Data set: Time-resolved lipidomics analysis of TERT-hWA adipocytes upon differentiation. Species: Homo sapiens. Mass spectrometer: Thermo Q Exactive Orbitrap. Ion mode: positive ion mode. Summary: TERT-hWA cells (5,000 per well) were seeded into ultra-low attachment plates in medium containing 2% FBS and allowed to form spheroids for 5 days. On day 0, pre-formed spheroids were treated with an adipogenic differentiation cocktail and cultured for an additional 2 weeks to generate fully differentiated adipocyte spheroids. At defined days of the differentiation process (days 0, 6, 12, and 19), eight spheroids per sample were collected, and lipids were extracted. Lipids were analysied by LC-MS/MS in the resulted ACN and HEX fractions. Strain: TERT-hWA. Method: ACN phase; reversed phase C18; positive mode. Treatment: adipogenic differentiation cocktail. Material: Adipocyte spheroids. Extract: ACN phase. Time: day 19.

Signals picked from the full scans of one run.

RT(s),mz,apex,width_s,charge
832,772.6224,7.7e4,56,-
832,536.8037,3.9e4,27,-
835,513.3721,3.6e4,19,-
838,582.8640,4.4e4,43,-
840,685.5385,1.6e5,27,1
840,276.8790,3.9e4,64,-
840,470.2469,3.4e4,27,-
843,832.6656,8.9e4,13,-
843,397.1842,4.8e4,13,-
846,810.6830,9.9e4,11,-
846,765.5794,3.8e4,16,-
846,427.8475,3.5e4,35,-
848,797.6285,9.2e4,24,-
848,792.6732,6.6e4,24,-
848,274.1714,4.5e4,37,-
851,1032.7749,4.3e4,21,-
851,286.2746,4.0e4,56,-
854,835.6681,1.2e5,51,1
854,776.8073,4.0e4,16,-
862,393.2890,4.8e4,16,-
862,389.3467,4.4e4,148,-
862,406.3299,4.2e4,40,-
862,312.2530,4.1e4,72,-
862,278.1318,3.5e4,24,-
862,408.3113,3.5e4,27,-
864,260.1942,4.0e4,13,-
867,702.4138,4.9e4,16,-
867,310.2231,4.8e4,238,-
867,311.1846,4.6e4,137,-
867,421.8893,3.8e4,21,-
870,845.8005,3.4e4,24,-
872,806.6501,7.4e4,11,-
872,427.8474,3.8e4,67,-
872,300.2539,3.6e4,29,-
875,373.1399,4.1e4,43,-
875,327.3821,4.1e4,54,-
875,305.2452,4.1e4,43,-
875,330.2643,3.5e4,43,-
878,536.8791,3.6e4,16,-
880,480.1589,4.0e4,35,-
883,809.6515,4.8e4,22,-
883,366.2645,4.3e4,67,-
883,346.0324,4.2e4,62,-
883,383.1695,3.6e4,13,-
886,468.8158,4.3e4,57,-
891,277.1781,3.6e4,19,-
894,954.7566,4.2e4,16,-
894,495.8349,4.0e4,33,-
894,776.8078,3.6e4,22,-
899,800.3063,8.7e4,14,-
899,431.2386,4.9e4,62,-
899,429.3197,4.2e4,27,-
899,261.1313,4.1e4,70,-
902,645.5439,8.8e4,35,-
902,640.5888,6.0e4,27,-
902,320.2439,4.4e4,22,-
902,402.8251,4.0e4,40,-
905,694.7198,6.0e4,19,-
905,300.2540,4.0e4,19,-
907,713.5703,5.5e4,19,-
907,708.6151,5.3e4,35,-
907,271.2273,4.4e4,67,-
907,322.2958,4.0e4,16,-
907,582.8636,3.9e4,43,-
907,539.5429,3.8e4,27,-
907,399.2005,3.7e4,30,-
913,619.5284,8.5e4,16,-
913,305.2527,3.9e4,67,-
913,344.0352,3.9e4,41,-
913,284.1862,3.7e4,24,-
915,328.3215,4.0e4,43,-
918,268.1548,6.3e4,569,-
918,283.1757,4.8e4,94,-
918,399.2506,4.7e4,303,-
921,326.2543,4.0e4,22,-
921,379.2532,4.0e4,24,-
924,278.1318,4.3e4,27,-
924,337.1626,3.9e4,35,-
924,295.9430,3.5e4,32,-
924,311.2207,3.5e4,22,-
926,316.2123,5.3e4,500,-
926,278.2695,5.2e4,110,-
926,383.1692,4.6e4,46,-
926,310.2010,3.9e4,57,-
926,845.8010,3.8e4,38,-
926,279.1804,3.4e4,27,-
929,710.6307,1.9e5,27,1
929,801.6865,9.1e4,56,1
932,427.2465,4.6e4,126,-
932,378.3583,4.4e4,16,-
932,578.5428,4.0e4,27,-
934,375.2146,4.9e4,86,-
934,640.8350,4.9e4,51,-
934,328.2485,4.3e4,24,-
934,276.8789,4.3e4,40,-
937,582.8634,4.6e4,19,-
940,677.5130,7.7e4,11,-
940,563.8226,4.0e4,19,-
940,888.7675,3.9e4,54,-
940,489.8769,3.8e4,21,-
940,415.1862,3.7e4,27,-
945,536.8787,4.3e4,81,-
945,327.3820,4.3e4,51,-
945,321.2053,3.3e4,16,-
948,834.6812,1.3e5,14,-
948,812.6992,1.3e5,14,-
948,666.6885,4.5e4,11,-
950,297.1688,4.9e4,134,-
950,271.1895,4.7e4,139,-
950,378.3584,4.2e4,24,-
953,495.8346,3.9e4,27,-
956,312.2529,4.0e4,54,-
956,379.2533,3.7e4,21,-
958,626.2131,5.4e4,177,-
958,309.2839,4.3e4,51,-
961,869.7214,6.7e4,27,-
961,285.2429,4.3e4,35,-
964,837.6835,5.3e4,43,-
964,344.0353,3.7e4,38,-
966,843.7058,1.0e5,16,1
966,431.2382,4.4e4,51,-
972,265.1051,4.1e4,24,-
972,279.1210,3.9e4,40,-
972,311.2210,3.8e4,32,-
974,271.0332,6.8e4,813,-
977,981.2805,1.9e5,13,1
977,980.2801,1.8e5,13,-
977,448.3507,4.1e4,32,-
980,538.1650,5.4e4,177,-
980,328.2486,4.8e4,29,-
980,567.5745,3.8e4,16,-
980,672.5268,3.5e4,19,-
982,625.8503,3.9e4,35,-
985,817.7096,6.8e4,69,-
985,470.2466,4.7e4,61,-
985,468.8157,4.2e4,29,-
985,330.2642,4.2e4,21,-
988,352.2338,4.6e4,112,-
988,378.3584,3.7e4,43,-
988,402.8252,3.6e4,24,-
990,731.5606,7.7e4,19,-
990,341.1944,4.7e4,32,-
990,613.1844,4.6e4,120,-
990,421.8893,3.7e4,13,-
990,688.2003,3.4e4,32,-
993,741.6017,1.1e5,13,-
993,285.1694,4.0e4,29,-
993,563.8226,3.5e4,32,-
996,736.6463,1.1e5,13,1
996,647.5594,7.4e4,11,-
998,954.7571,4.5e4,94,-
998,357.2039,3.5e4,32,-
1001,684.6150,1.2e5,13,-
1001,384.3477,4.2e4,61,-
1004,689.5704,1.0e5,11,-
1004,328.2486,4.6e4,53,-
1004,300.1138,4.0e4,35,-
1004,479.3943,3.9e4,19,-
1004,351.1784,3.9e4,32,-
1004,279.1804,3.8e4,29,-
1004,582.8636,3.7e4,32,-
1009,346.0322,4.1e4,32,-
1009,427.8473,3.9e4,40,-
1012,470.8128,4.6e4,123,-
1014,309.2839,5.7e4,141,-
1014,283.1756,5.1e4,120,-
1014,628.1940,4.2e4,27,-
1014,399.2005,3.8e4,29,-
1017,920.3133,1.2e5,13,1
1020,322.2230,4.9e4,394,-
1020,328.3215,3.9e4,53,-
1022,326.2543,4.0e4,94,-
1022,775.2740,3.8e4,19,-
1028,1055.2996,1.3e5,11,1
1028,1054.2991,1.2e5,11,-
1028,289.1415,4.2e4,80,-
1028,625.8501,3.6e4,16,-
1031,295.9429,5.0e4,104,-
1031,866.7830,4.6e4,13,-
1031,350.2180,4.6e4,91,-
1031,604.8678,3.5e4,37,-
1031,294.2642,3.5e4,19,-
1033,563.8226,3.9e4,19,-
1033,555.1773,3.6e4,24,-
1033,855.8302,3.5e4,21,-
1033,318.1189,3.5e4,24,-
1033,585.4776,3.5e4,16,-
1036,427.8473,4.0e4,24,-
1036,448.2915,4.0e4,61,-
1038,811.6226,6.2e4,13,-
1038,285.2429,4.4e4,115,-
1038,279.1210,4.1e4,43,-
1038,351.1784,4.0e4,24,-
1041,300.2538,4.7e4,24,-
1041,495.8347,4.5e4,72,-
1041,582.8633,3.7e4,19,-
1044,761.8244,4.0e4,32,-
1046,375.2144,5.7e4,117,-
1046,480.1585,4.9e4,101,-
1046,265.1050,4.3e4,19,-
1049,769.6330,1.6e5,32,1
1049,764.6776,1.6e5,29,1
1049,738.6622,1.1e5,21,1
1049,785.6069,5.6e4,19,-
1049,306.1916,5.5e4,458,-
1052,743.6171,1.1e5,16,-
1052,468.8909,5.1e4,465,-
1052,830.8088,5.0e4,174,-
1052,628.1941,4.9e4,93,-
1052,733.5564,4.4e4,45,-
1052,311.2205,4.3e4,45,-
1054,320.2436,5.0e4,250,-
1054,613.1842,4.9e4,16,-
1054,322.2956,4.6e4,42,-
1054,321.2055,3.3e4,21,-
1057,310.2008,5.7e4,50,-
1057,468.8158,5.5e4,48,-
1057,538.1646,5.4e4,157,-
1057,420.2603,5.0e4,104,-
1057,326.2544,4.1e4,19,-
1060,429.3196,5.4e4,96,-
1060,274.1887,3.8e4,29,-
1060,399.2004,3.8e4,29,-
1062,455.3142,5.5e4,216,-
1062,319.2846,4.2e4,53,-
1062,301.1636,4.2e4,24,-
1065,402.8251,5.4e4,133,-
1068,432.9192,4.6e4,96,-
1068,351.1784,3.9e4,42,-
1073,344.0352,4.7e4,53,-
1073,693.8372,4.4e4,21,-
1073,288.2256,3.9e4,21,-
1076,1128.3187,1.0e5,11,1
1076,300.1139,4.6e4,45,-
1076,337.1627,4.2e4,45,-
1078,803.5447,5.2e4,243,-
1078,304.2125,5.1e4,130,-
1078,279.1804,3.9e4,29,-
1081,389.3466,4.8e4,157,-
1081,357.2041,4.5e4,13,-
1084,399.2503,5.7e4,146,-
1084,582.8637,4.3e4,32,-
1084,703.8675,4.1e4,27,-
1086,625.8501,4.4e4,29,-
1086,421.8892,4.0e4,72,-
1089,1042.8034,3.9e4,21,-
1089,426.8425,3.6e4,24,-
1092,286.2746,4.9e4,37,-
1094,385.2930,3.7e4,27,-
1097,556.9444,4.4e4,50,-
1097,954.7568,4.4e4,61,-
1097,672.7786,3.8e4,19,-
1100,329.2304,6.2e4,486,-
1100,431.2383,5.2e4,130,-
1100,279.1804,4.2e4,21,-
1100,563.8221,4.0e4,21,-
1102,846.7560,8.3e4,13,-
1102,399.1786,7.1e4,886,-
1102,427.2464,5.5e4,200,-
1102,672.5267,4.7e4,45,-
1102,346.0322,4.5e4,74,-
1102,765.5788,4.5e4,74,-
1102,392.2287,4.0e4,45,-
1102,368.2921,3.8e4,29,-
1105,381.3414,4.5e4,21,-
1105,357.2040,3.7e4,32,-
1108,820.7351,1.5e5,21,1
1108,855.8296,4.6e4,53,-
1108,601.4724,3.8e4,37,-
1110,429.3195,5.5e4,83,-
1110,326.2545,4.6e4,48,-
1113,318.1189,5.3e4,50,-
1116,635.8804,5.6e4,128,-
1116,849.6951,4.7e4,16,-
1116,470.8127,4.1e4,27,-
1116,265.1052,4.0e4,35,-
1118,787.6225,9.6e4,16,1
1118,844.7409,4.8e4,24,-
1118,368.4257,4.3e4,72,-
1118,399.2004,3.9e4,45,-
1123,740.6775,5.1e4,13,-
1123,375.2145,4.5e4,59,-
1123,432.9191,4.5e4,27,-
1123,489.8769,4.2e4,75,-
1126,745.6331,4.8e4,13,-
1126,353.1940,4.4e4,32,-
1126,286.1653,4.3e4,21,-
1126,298.2459,3.8e4,40,-
1129,462.1474,6.5e4,170,-
1129,344.1858,4.3e4,21,-
1129,295.1897,4.0e4,58,-
1131,567.8929,7.4e4,827,-
1131,830.8087,6.1e4,364,-
1134,332.9161,6.0e4,694,-
1134,693.8367,5.8e4,43,-
1134,318.2281,4.6e4,130,-
1134,279.1803,4.1e4,32,-
1137,427.8473,5.0e4,61,-
1137,1032.7745,4.9e4,278,-
1137,285.1692,4.2e4,93,-
1139,315.1499,4.6e4,53,-
1139,311.2207,4.3e4,93,-
1139,328.3215,3.9e4,16,-
1142,536.8791,4.5e4,19,-
1142,582.8635,4.4e4,19,-
1142,344.0352,4.4e4,35,-
1142,341.0939,4.3e4,19,-
1142,267.2321,4.1e4,29,-
1145,556.9443,4.3e4,13,-
1147,438.3492,5.2e4,40,-
1147,327.3820,5.0e4,213,-
1147,448.3510,4.1e4,16,-
1150,1042.8033,4.5e4,16,-
1150,688.2009,3.6e4,21,-
1153,264.9288,9.4e4,880,-
1153,305.2455,7.8e4,686,-
1153,845.8007,5.6e4,200,-
1153,350.2179,4.9e4,48,-
1155,344.1856,4.4e4,21,-
1155,688.5226,3.7e4,27,-
1158,604.7908,4.1e4,32,-
1161,964.7864,8.4e4,792,-
1161,338.2322,5.5e4,213,-
1161,379.2532,4.3e4,37,-
1161,351.1786,4.3e4,16,-
1161,672.7789,3.9e4,16,-
1163,874.7860,7.3e4,13,-
1163,321.2058,5.0e4,61,-
1163,358.8544,3.9e4,21,-
1166,283.1756,5.1e4,122,-
1166,672.5268,4.8e4,19,-
1166,349.2368,3.5e4,24,-
1169,400.9036,5.5e4,534,-
1169,309.2839,5.2e4,27,-
1169,601.4723,4.5e4,32,-
1169,563.8224,4.4e4,40,-
1171,402.8250,4.5e4,14,-
1171,432.9190,4.3e4,16,-
1171,628.1943,4.1e4,48,-
1174,310.2008,5.4e4,59,-
1174,289.1415,4.8e4,117,-
1174,421.8890,4.8e4,109,-
1174,301.1634,4.3e4,112,-
1174,562.5209,4.2e4,37,-
1174,297.2793,3.9e4,16,-
1177,328.2485,4.6e4,149,-
1177,279.1803,4.4e4,19,-
1180,700.6286,1.1e5,19,-
1180,514.8765,6.5e4,806,-
1180,1032.7740,5.6e4,30,-
1180,402.3585,5.5e4,588,-
1180,613.1841,4.6e4,72,-
1182,705.5837,1.5e5,21,1
1182,898.7902,1.3e5,21,1
1182,903.7417,9.9e4,16,1
1182,702.5375,5.4e4,165,-
1185,838.8397,1.6e5,835,-
1185,389.3465,5.0e4,104,-
1185,606.7880,4.3e4,19,-
1185,321.2406,4.2e4,48,-
1188,828.8110,1.5e5,814,-
1188,872.7713,1.3e5,32,1
1188,625.8500,5.1e4,59,-
1190,768.7090,1.9e5,19,1
1190,773.6641,1.7e5,13,1
1190,877.7267,1.1e5,35,1
1190,538.1646,5.5e4,69,-
1190,286.2744,4.7e4,99,-
1193,536.8036,4.9e4,157,-
1195,896.7988,1.1e5,838,-
1195,886.7692,6.2e4,739,-
1195,344.0351,4.4e4,34,-
1198,319.2846,4.7e4,51,-
1198,436.8713,4.7e4,40,-
1198,322.2957,4.6e4,59,-
1198,364.9313,4.1e4,27,-
1201,267.2320,4.9e4,77,-
1201,431.2386,4.8e4,40,-
1201,615.5809,4.2e4,27,-
1203,834.7559,6.0e4,24,-
1203,279.1804,4.3e4,27,-
1203,427.8472,4.3e4,24,-
1206,278.1318,5.6e4,261,-
1206,300.1811,5.4e4,556,-
1206,701.4093,5.0e4,32,-
1206,258.2069,4.6e4,21,-
1209,409.2724,5.6e4,532,-
1209,439.8725,4.6e4,11,-
1209,672.5271,4.5e4,32,-
1211,341.1946,6.0e4,114,-
1211,845.8010,5.0e4,19,-
1211,252.2173,3.9e4,24,-
1214,762.8211,7.6e4,856,-
1214,279.1210,5.1e4,141,-
1214,489.8771,5.0e4,27,-
1214,833.2436,4.7e4,13,-
1214,536.8037,4.7e4,19,-
1214,400.2977,4.1e4,16,-
1214,305.1723,4.0e4,32,-
1217,431.9181,1.1e5,907,-
